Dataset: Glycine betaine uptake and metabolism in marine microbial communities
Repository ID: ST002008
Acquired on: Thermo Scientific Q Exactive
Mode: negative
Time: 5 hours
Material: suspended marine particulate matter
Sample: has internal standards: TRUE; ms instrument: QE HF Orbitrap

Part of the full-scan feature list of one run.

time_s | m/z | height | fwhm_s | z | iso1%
719 | 61.0012 | 7.8e5 | 7 | - | -
719 | 214.0479 | 2.3e5 | 11 | - | -
721 | 60.9830 | 1.1e6 | 5 | - | -
721 | 105.9347 | 1.1e5 | 6 | - | -
722 | 132.0290 | 3.1e5 | 15 | - | -
722 | 63.9994 | 2.1e5 | 12 | - | -
722 | 238.9484 | 1.1e5 | 7 | - | -
722 | 100.0028 | 9.1e4 | 18 | - | -
723 | 145.0508 | 1.0e6 | 4 | - | -
723 | 136.0504 | 5.7e5 | 5 | - | -
723 | 122.0347 | 5.3e5 | 4 | - | -
723 | 175.0616 | 4.1e5 | 4 | - | -
723 | 162.0663 | 3.3e5 | 9 | - | -
723 | 147.0665 | 3.0e5 | 6 | - | -
723 | 138.0661 | 2.5e5 | 6 | - | -
723 | 65.9972 | 2.1e5 | 8 | - | -
723 | 111.0187 | 2.0e5 | 26 | - | -
723 | 149.0458 | 1.9e5 | 17 | - | -
723 | 202.0729 | 1.6e5 | 8 | - | -
723 | 173.0824 | 1.3e5 | 14 | - | -
723 | 161.0824 | 1.1e5 | 6 | - | -
724 | 146.0713 | 1.1e5 | 15 | - | -
726 | 88.0391 | 1.3e5 | 20 | - | -
727 | 129.0182 | 1.1e5 | 9 | - | -
728 | 117.0181 | 1.1e6 | 13 | - | -
728 | 171.0151 | 7.4e5 | 12 | - | -
728 | 147.0288 | 4.3e5 | 16 | - | -
728 | 77.0533 | 3.0e5 | 12 | - | -
729 | 68.0129 | 6.5e5 | 5 | - | -
729 | 145.0131 | 3.1e5 | 11 | - | -
729 | 101.0231 | 1.8e5 | 37 | - | -
729 | 123.0189 | 9.1e4 | 7 | - | -
730 | 92.0241 | 7.6e5 | 5 | - | -
730 | 110.0347 | 2.9e5 | 5 | - | -
730 | 96.0078 | 1.3e5 | 7 | - | -
730 | 78.9175 | 9.7e4 | 6 | - | -
733 | 60.9666 | 1.2e6 | 7 | - | -
734 | 171.1381 | 1.3e5 | 28 | - | -
734 | 172.9570 | 1.1e5 | 8 | - | -
734 | 89.0230 | 1.0e5 | 7 | - | -
734 | 85.0282 | 1.5e5 | 23 | - | -
734 | 141.0003 | 1.1e5 | 14 | - | -
735 | 61.0265 | 2.8e5 | 38 | - | -
735 | 210.0588 | 1.9e5 | 70 | - | -
735 | 123.9009 | 1.9e5 | 44 | - | -
735 | 214.0798 | 1.7e5 | 94 | - | -
735 | 88.0027 | 1.6e5 | 14 | - | -
737 | 181.0135 | 1.8e5 | 11 | - | -
737 | 72.9918 | 9.6e4 | 7 | - | -
738 | 60.8694 | 7.7e5 | 9 | - | -
739 | 152.0455 | 2.2e5 | 10 | - | -
739 | 138.0185 | 1.6e5 | 28 | - | -
742 | 66.0085 | 5.3e5 | 6 | - | -
742 | 108.0191 | 4.1e5 | 8 | - | -
742 | 173.0823 | 2.7e5 | 9 | - | -
742 | 65.9971 | 2.5e5 | 17 | - | -
742 | 75.9933 | 1.8e5 | 68 | - | -
742 | 92.0493 | 1.3e5 | 29 | - | -
742 | 162.0775 | 9.0e4 | 9 | - | -
743 | 214.9333 | 1.2e5 | 11 | - | -
744 | 125.0344 | 1.8e5 | 11 | - | -
744 | 121.0507 | 9.7e5 | 4 | - | -
744 | 171.0667 | 9.6e5 | 4 | - | -
744 | 148.0506 | 8.9e5 | 4 | - | -
744 | 163.0615 | 8.8e5 | 4 | - | -
744 | 157.0510 | 8.7e5 | 4 | - | -
744 | 105.0445 | 8.5e5 | 4 | - | -
744 | 120.0555 | 8.5e5 | 6 | - | -
744 | 159.0666 | 8.2e5 | 4 | - | -
744 | 118.0398 | 8.1e5 | 4 | - | -
744 | 90.0085 | 7.7e5 | 9 | - | -
744 | 122.0348 | 7.5e5 | 4 | - | -
744 | 136.0504 | 7.1e5 | 5 | - | -
744 | 133.0508 | 6.9e5 | 9 | - | -
744 | 134.0348 | 6.2e5 | 7 | - | -
744 | 186.0777 | 5.7e5 | 10 | - | -
744 | 150.0662 | 5.5e5 | 10 | - | -
744 | 162.0663 | 5.5e5 | 5 | - | -
744 | 147.0665 | 4.5e5 | 8 | - | -
744 | 144.0556 | 4.2e5 | 4 | - | -
744 | 119.0239 | 3.9e5 | 12 | - | -
744 | 187.0617 | 3.8e5 | 13 | - | -
744 | 173.0458 | 3.3e5 | 8 | - | -
744 | 172.0620 | 3.3e5 | 10 | - | -
744 | 190.0727 | 3.1e5 | 8 | - | -
744 | 121.0396 | 2.5e5 | 14 | - | -
744 | 210.0779 | 2.1e5 | 22 | - | -
745 | 246.9296 | 2.4e5 | 26 | - | -
746 | 180.9572 | 3.2e5 | 36 | - | -
746 | 80.0104 | 1.9e5 | 71 | - | -
747 | 63.9994 | 1.5e5 | 13 | - | -
747 | 96.0079 | 1.0e5 | 19 | - | -
748 | 61.0163 | 8.0e5 | 13 | - | -
748 | 112.9980 | 1.4e5 | 13 | - | -
750 | 60.8694 | 7.3e5 | 8 | - | -
750 | 61.0015 | 7.0e5 | 14 | - | -
750 | 213.0727 | 1.6e5 | 16 | - | -
750 | 129.0910 | 1.2e5 | 27 | - | -
751 | 157.0113 | 1.5e5 | 13 | - | -
752 | 121.0283 | 6.4e5 | 13 | - | -
752 | 93.0081 | 2.0e5 | 12 | - | -
752 | 222.9144 | 1.9e5 | 32 | - | -
752 | 146.0349 | 1.4e5 | 10 | - | -
752 | 115.0024 | 1.2e5 | 5 | - | -
753 | 140.9645 | 2.8e5 | 42 | - | -
753 | 238.9483 | 2.1e5 | 36 | - | -
753 | 280.9054 | 1.7e5 | 23 | - | -
753 | 272.9241 | 1.2e5 | 10 | - | -
753 | 89.0231 | 1.0e5 | 28 | - | -
754 | 61.0173 | 5.4e5 | 7 | - | -
754 | 206.9518 | 1.2e5 | 14 | - | -
755 | 116.9333 | 1.3e5 | 11 | - | -
755 | 132.9832 | 2.1e5 | 72 | - | -
755 | 110.0429 | 9.5e4 | 10 | - | -
756 | 103.0024 | 4.6e5 | 15 | - | -
757 | 60.8694 | 5.9e5 | 5 | - | -
757 | 160.0506 | 2.5e5 | 9 | - | -
757 | 202.0727 | 2.5e5 | 10 | - | -
757 | 190.0727 | 1.7e5 | 12 | - | -
757 | 185.0823 | 1.2e5 | 6 | - | -
757 | 239.1051 | 1.0e5 | 7 | - | -
758 | 60.9572 | 2.6e5 | 7 | - | -
759 | 98.9656 | 1.6e5 | 9 | - | -
760 | 560.8763 | 1.4e5 | 8 | - | -
761 | 61.0010 | 1.1e6 | 10 | - | -
762 | 375.1183 | 1.7e5 | 10 | - | -
763 | 352.1458 | 5.5e5 | 9 | - | -
763 | 375.1309 | 3.2e5 | 7 | - | -
763 | 416.1447 | 2.0e5 | 9 | - | -
763 | 88.0027 | 1.9e5 | 20 | - | -
763 | 341.1088 | 1.8e5 | 5 | - | -
763 | 415.1107 | 1.6e5 | 7 | - | -
764 | 128.0342 | 1.3e5 | 10 | - | -
765 | 131.0351 | 9.4e5 | 4 | - | -
766 | 92.0493 | 1.8e5 | 32 | - | -
766 | 237.1241 | 1.8e5 | 26 | - | -
766 | 112.9980 | 1.3e5 | 18 | - | -
767 | 61.0358 | 3.6e5 | 56 | - | -
767 | 63.9994 | 1.5e5 | 10 | - | -
768 | 134.0349 | 1.2e6 | 4 | - | -
768 | 82.0285 | 1.1e6 | 4 | - | -
768 | 159.0667 | 1.1e6 | 4 | - | -
768 | 175.0617 | 1.1e6 | 5 | - | -
768 | 133.0509 | 1.0e6 | 4 | - | -
768 | 90.0085 | 9.9e5 | 18 | - | -
768 | 147.0666 | 9.2e5 | 9 | - | -
768 | 123.0552 | 9.1e5 | 4 | - | -
768 | 81.0445 | 8.8e5 | 4 | - | -
768 | 150.0663 | 8.4e5 | 4 | - | -
768 | 99.0187 | 8.0e5 | 4 | - | -
768 | 95.0238 | 7.9e5 | 4 | - | -
768 | 124.0505 | 7.8e5 | 4 | - | -
768 | 107.0239 | 7.8e5 | 6 | - | -
768 | 111.0552 | 7.8e5 | 4 | - | -
768 | 110.0347 | 7.6e5 | 5 | - | -
768 | 108.0191 | 7.2e5 | 6 | - | -
768 | 97.0395 | 5.8e5 | 6 | - | -
768 | 138.0662 | 5.4e5 | 6 | - | -
768 | 162.0776 | 3.5e5 | 12 | - | -
768 | 114.0184 | 3.1e5 | 4 | - | -
768 | 100.0392 | 1.9e5 | 13 | - | -
768 | 96.0078 | 1.8e5 | 16 | - | -
768 | 100.0028 | 1.8e5 | 6 | - | -
768 | 72.9918 | 1.7e5 | 30 | - | -
768 | 141.0003 | 1.2e5 | 12 | - | -
770 | 85.0282 | 1.2e5 | 18 | - | -
772 | 60.8694 | 7.5e5 | 7 | - | -
772 | 171.1382 | 1.5e5 | 18 | - | -
773 | 228.9314 | 8.9e4 | 6 | - | -
774 | 133.0508 | 1.1e6 | 5 | - | -
774 | 175.0616 | 1.1e6 | 4 | - | -
774 | 150.0662 | 1.1e6 | 4 | - | -
774 | 66.0085 | 9.8e5 | 6 | - | -
774 | 189.0774 | 9.2e5 | 4 | - | -
774 | 186.0778 | 8.6e5 | 5 | - | -
774 | 162.0664 | 8.5e5 | 9 | - | -
774 | 68.0129 | 8.4e5 | 6 | - | -
774 | 149.0458 | 8.1e5 | 6 | - | -
774 | 108.0191 | 7.9e5 | 4 | - | -
774 | 177.0773 | 7.7e5 | 6 | - | -
774 | 123.0552 | 7.5e5 | 7 | - | -
774 | 187.0617 | 7.4e5 | 11 | - | -
774 | 198.0778 | 6.8e5 | 6 | - | -
774 | 95.0238 | 6.7e5 | 6 | - | -
774 | 124.0504 | 6.4e5 | 6 | - | -
774 | 172.0620 | 6.2e5 | 11 | - | -
774 | 161.0459 | 6.2e5 | 9 | - | -
774 | 110.0347 | 6.0e5 | 4 | - | -
774 | 146.0713 | 6.0e5 | 5 | - | -
774 | 173.0824 | 5.8e5 | 4 | - | -
774 | 202.0728 | 5.6e5 | 10 | - | -
774 | 144.0556 | 5.6e5 | 13 | - | -
774 | 111.0551 | 5.6e5 | 4 | - | -
774 | 190.0727 | 5.3e5 | 4 | - | -
774 | 138.0662 | 5.3e5 | 4 | - | -
774 | 213.0888 | 5.3e5 | 5 | - | -
774 | 121.0395 | 5.2e5 | 13 | - | -
774 | 160.0507 | 5.2e5 | 11 | - | -
774 | 173.0460 | 5.0e5 | 11 | - | -
774 | 146.0348 | 4.9e5 | 5 | - | -
774 | 125.0344 | 4.8e5 | 8 | - | -
774 | 216.0884 | 4.5e5 | 4 | - | -
774 | 93.0081 | 4.5e5 | 12 | - | -
774 | 152.0455 | 3.9e5 | 6 | - | -
774 | 184.0621 | 3.9e5 | 11 | - | -
774 | 185.0824 | 3.8e5 | 6 | - | -
774 | 137.0346 | 3.8e5 | 9 | - | -
774 | 133.0396 | 3.7e5 | 11 | - | -
774 | 225.0890 | 3.7e5 | 11 | - | -
774 | 228.0888 | 3.6e5 | 5 | - | -
774 | 200.0934 | 3.6e5 | 5 | - | -
774 | 96.0554 | 3.5e5 | 4 | - | -
774 | 188.0570 | 3.4e5 | 5 | - | -
774 | 108.0554 | 3.4e5 | 10 | - | -
774 | 135.0665 | 3.2e5 | 6 | - | -
774 | 204.0885 | 3.2e5 | 5 | - | -
774 | 119.0239 | 3.2e5 | 13 | - | -
774 | 196.0621 | 3.2e5 | 5 | - | -
774 | 123.0187 | 3.1e5 | 5 | - | -
774 | 164.0456 | 3.0e5 | 9 | - | -
774 | 191.0931 | 2.9e5 | 9 | - | -
774 | 160.0619 | 2.9e5 | 6 | - | -
774 | 165.0773 | 2.8e5 | 6 | - | -
774 | 243.0997 | 2.7e5 | 6 | - | -
774 | 205.0726 | 2.6e5 | 5 | - | -
774 | 203.0931 | 2.5e5 | 4 | - | -
774 | 111.0187 | 2.5e5 | 6 | - | -
774 | 169.0512 | 2.4e5 | 5 | - | -
774 | 239.1052 | 2.4e5 | 5 | - | -
774 | 229.0841 | 2.3e5 | 9 | - | -
774 | 230.1044 | 1.6e5 | 18 | - | -
774 | 147.0301 | 1.6e5 | 13 | - | -
774 | 127.0501 | 1.5e5 | 6 | - | -
774 | 115.0289 | 1.4e5 | 9 | - | -
775 | 210.0780 | 3.4e5 | 18 | - | -
775 | 158.0462 | 2.1e5 | 13 | - | -
775 | 237.0893 | 1.5e5 | 6 | - | -
777 | 82.0285 | 6.2e5 | 11 | - | -
777 | 65.9972 | 3.7e5 | 11 | - | -
777 | 178.0614 | 1.8e5 | 9 | - | -
778 | 133.0131 | 3.3e5 | 17 | - | -
778 | 61.0041 | 2.6e5 | 27 | - | -
779 | 61.0032 | 3.3e5 | 33 | - | -
779 | 61.0273 | 3.1e5 | 8 | - | -
779 | 101.0343 | 9.8e4 | 9 | - | -
780 | 227.8047 | 1.7e5 | 8 | - | -
781 | 161.0823 | 1.6e5 | 12 | - | -
781 | 122.9664 | 1.4e5 | 9 | - | -
781 | 129.0910 | 1.1e5 | 7 | - | -
782 | 172.9759 | 1.8e5 | 38 | - | -
782 | 123.9009 | 1.6e5 | 16 | - | -
785 | 60.8693 | 7.6e5 | 5 | - | -
785 | 256.9106 | 1.4e5 | 17 | - | -
785 | 117.0182 | 1.3e5 | 9 | - | -
785 | 228.9316 | 1.1e5 | 7 | - | -
786 | 115.0388 | 1.4e5 | 32 | - | -
787 | 61.0166 | 1.1e6 | 6 | - | -
787 | 76.9901 | 1.9e5 | 50 | - | -
787 | 115.0024 | 1.1e5 | 11 | - | -
787 | 102.0548 | 1.0e5 | 10 | - | -
788 | 90.0085 | 5.0e5 | 8 | - | -
788 | 190.0726 | 2.5e5 | 15 | - | -
788 | 225.0887 | 2.0e5 | 11 | - | -
788 | 96.0079 | 1.1e5 | 9 | - | -
789 | 72.0078 | 1.8e5 | 46 | - | -
789 | 222.9144 | 1.7e5 | 36 | - | -
789 | 184.9576 | 1.7e5 | 13 | - | -
789 | 88.0027 | 1.4e5 | 14 | - | -
790 | 75.9933 | 1.9e5 | 24 | - | -
790 | 237.1241 | 1.4e5 | 36 | - | -
791 | 171.9903 | 4.7e5 | 9 | - | -
791 | 116.9332 | 1.1e5 | 14 | - | -
791 | 157.0114 | 9.7e4 | 7 | - | -
794 | 61.0173 | 8.8e5 | 10 | - | -
794 | 148.9608 | 2.2e5 | 41 | - | -
795 | 156.9421 | 2.6e5 | 37 | - | -
796 | 60.8694 | 7.2e5 | 8 | - | -
796 | 130.0399 | 7.0e5 | 12 | - | -
796 | 146.0712 | 3.1e5 | 8 | - | -
796 | 135.0552 | 1.9e5 | 11 | - | -
796 | 185.0823 | 1.8e5 | 13 | - | -
796 | 205.1591 | 1.8e5 | 27 | - | -
796 | 116.0242 | 1.7e5 | 15 | - | -
796 | 60.9754 | 1.6e5 | 7 | - | -
796 | 138.0185 | 1.2e5 | 28 | - | -
796 | 135.0301 | 8.7e4 | 9 | - | -
796 | 90.9701 | 1.2e6 | 30 | - | -
798 | 238.9483 | 2.1e5 | 35 | - | -
798 | 108.0554 | 1.8e5 | 7 | - | -
798 | 101.0232 | 1.7e5 | 9 | - | -
798 | 108.0383 | 1.1e5 | 9 | - | -
799 | 74.9925 | 1.1e6 | 208 | - | -
799 | 123.9009 | 1.9e5 | 27 | - | -
799 | 171.1381 | 1.5e5 | 35 | - | -
799 | 63.9994 | 1.3e5 | 8 | - | -
799 | 117.0185 | 1.2e5 | 19 | - | -
799 | 98.9655 | 1.2e5 | 10 | - | -
800 | 188.9536 | 1.5e5 | 16 | - | -
800 | 152.0455 | 1.0e5 | 9 | - | -
800 | 272.9240 | 1.0e5 | 12 | - | -
801 | 60.8694 | 7.4e5 | 4 | - | -
802 | 214.0800 | 1.5e5 | 18 | - | -
803 | 80.0104 | 1.8e5 | 30 | - | -
803 | 85.0283 | 1.2e5 | 15 | - | -
804 | 60.9786 | 2.5e5 | 39 | - | -
806 | 60.9735 | 1.9e5 | 14 | - | -
806 | 112.9980 | 1.5e5 | 40 | - | -
807 | 164.0455 | 1.5e5 | 6 | - | -
807 | 88.0027 | 1.3e5 | 10 | - | -
807 | 166.0613 | 1.3e5 | 7 | - | -
807 | 107.0369 | 1.3e5 | 9 | - | -
807 | 95.9789 | 1.3e5 | 6 | - | -
808 | 61.0044 | 2.6e5 | 9 | - | -
808 | 60.9577 | 2.4e5 | 7 | - | -
808 | 61.0367 | 2.1e5 | 13 | - | -
809 | 227.8054 | 1.4e5 | 14 | - | -
809 | 128.0341 | 1.0e5 | 8 | - | -
810 | 121.0507 | 7.0e5 | 5 | - | -
810 | 120.0555 | 6.7e5 | 5 | - | -
810 | 114.0184 | 2.7e5 | 6 | - | -
810 | 84.0078 | 2.4e5 | 17 | - | -
810 | 202.0728 | 2.0e5 | 12 | - | -
810 | 116.0242 | 1.6e5 | 7 | - | -
810 | 100.0392 | 1.5e5 | 19 | - | -
810 | 133.0395 | 1.5e5 | 11 | - | -
810 | 179.0566 | 1.5e5 | 6 | - | -
811 | 189.0774 | 3.4e5 | 5 | - | -
811 | 61.0105 | 1.7e5 | 8 | - | -
811 | 135.9440 | 1.7e5 | 35 | - | -
811 | 158.9335 | 1.2e5 | 13 | - | -
812 | 199.1696 | 9.5e4 | 6 | - | -
814 | 60.8694 | 6.1e5 | 7 | - | -
814 | 176.9317 | 2.4e5 | 13 | - | -
814 | 215.0737 | 2.1e5 | 54 | - | -
814 | 149.0081 | 1.0e5 | 13 | - | -
815 | 61.0019 | 5.8e5 | 7 | - | -
816 | 141.0002 | 1.2e5 | 11 | - | -
816 | 105.9347 | 9.6e4 | 7 | - | -
817 | 367.0358 | 2.7e5 | 11 | - | -
817 | 61.0053 | 1.3e5 | 9 | - | -
818 | 95.0238 | 1.1e6 | 4 | - | -
818 | 175.0616 | 1.1e6 | 4 | - | -
818 | 186.0777 | 1.1e6 | 5 | - | -
818 | 81.0445 | 1.0e6 | 5 | - | -
818 | 147.0665 | 1.0e6 | 6 | - | -
818 | 124.0504 | 9.9e5 | 4 | - | -
818 | 162.0663 | 9.8e5 | 4 | - | -
818 | 110.0347 | 9.7e5 | 6 | - | -
818 | 108.0191 | 8.9e5 | 5 | - | -
818 | 138.0661 | 8.8e5 | 3 | - | -
818 | 189.0775 | 8.5e5 | 5 | - | -
818 | 90.0085 | 8.2e5 | 6 | - | -
818 | 111.0551 | 7.9e5 | 4 | - | -
818 | 177.0773 | 7.4e5 | 7 | - | -
818 | 149.0458 | 7.3e5 | 5 | - | -
818 | 198.0779 | 6.7e5 | 5 | - | -
818 | 121.0395 | 6.4e5 | 5 | - | -
818 | 97.0394 | 6.3e5 | 4 | - | -
818 | 146.0713 | 6.1e5 | 5 | - | -
818 | 187.0618 | 5.5e5 | 6 | - | -
818 | 172.0620 | 5.4e5 | 6 | - | -
818 | 173.0824 | 5.3e5 | 7 | - | -
818 | 93.0081 | 5.3e5 | 4 | - | -
818 | 144.0556 | 5.1e5 | 5 | - | -
818 | 99.0187 | 5.1e5 | 5 | - | -
818 | 161.0822 | 5.0e5 | 6 | - | -
818 | 67.0289 | 4.8e5 | 6 | - | -
818 | 190.0726 | 4.8e5 | 5 | - | -
818 | 216.0885 | 4.8e5 | 5 | - | -
818 | 160.0506 | 4.5e5 | 6 | - | -
818 | 69.0081 | 4.3e5 | 5 | - | -
818 | 116.0242 | 4.3e5 | 5 | - | -
818 | 210.0780 | 4.1e5 | 7 | - | -
818 | 173.0459 | 4.0e5 | 12 | - | -
818 | 111.0187 | 3.8e5 | 4 | - | -
818 | 119.0239 | 3.3e5 | 6 | - | -
818 | 196.0621 | 2.7e5 | 13 | - | -
818 | 61.0051 | 2.7e5 | 31 | - | -
818 | 165.0773 | 2.4e5 | 8 | - | -
818 | 72.0078 | 1.9e5 | 8 | - | -
819 | 142.9720 | 3.1e5 | 7 | - | -
819 | 114.9350 | 1.8e5 | 11 | - | -
819 | 60.9666 | 1.1e6 | 9 | - | -
819 | 196.8848 | 1.6e5 | 4 | - | -
819 | 336.8591 | 1.4e5 | 5 | - | -
821 | 103.9976 | 2.5e5 | 7 | - | -
821 | 236.8833 | 2.2e5 | 6 | - | -
823 | 101.0595 | 3.0e5 | 51 | - | -
824 | 97.0082 | 8.6e5 | 10 | - | -
825 | 195.9310 | 4.9e5 | 17 | - | -
825 | 96.8697 | 3.2e5 | 12 | - | -
825 | 73.0282 | 3.0e5 | 79 | - | -
826 | 176.9966 | 1.2e6 | 7 | - | -
826 | 292.8947 | 1.0e6 | 10 | - | -
826 | 148.0505 | 1.0e6 | 6 | - | -
826 | 134.0348 | 9.2e5 | 10 | - | -
826 | 120.0555 | 8.7e5 | 8 | - | -
826 | 316.8606 | 8.4e5 | 12 | - | -
826 | 159.0665 | 8.2e5 | 8 | - | -
826 | 163.0615 | 7.9e5 | 17 | - | -
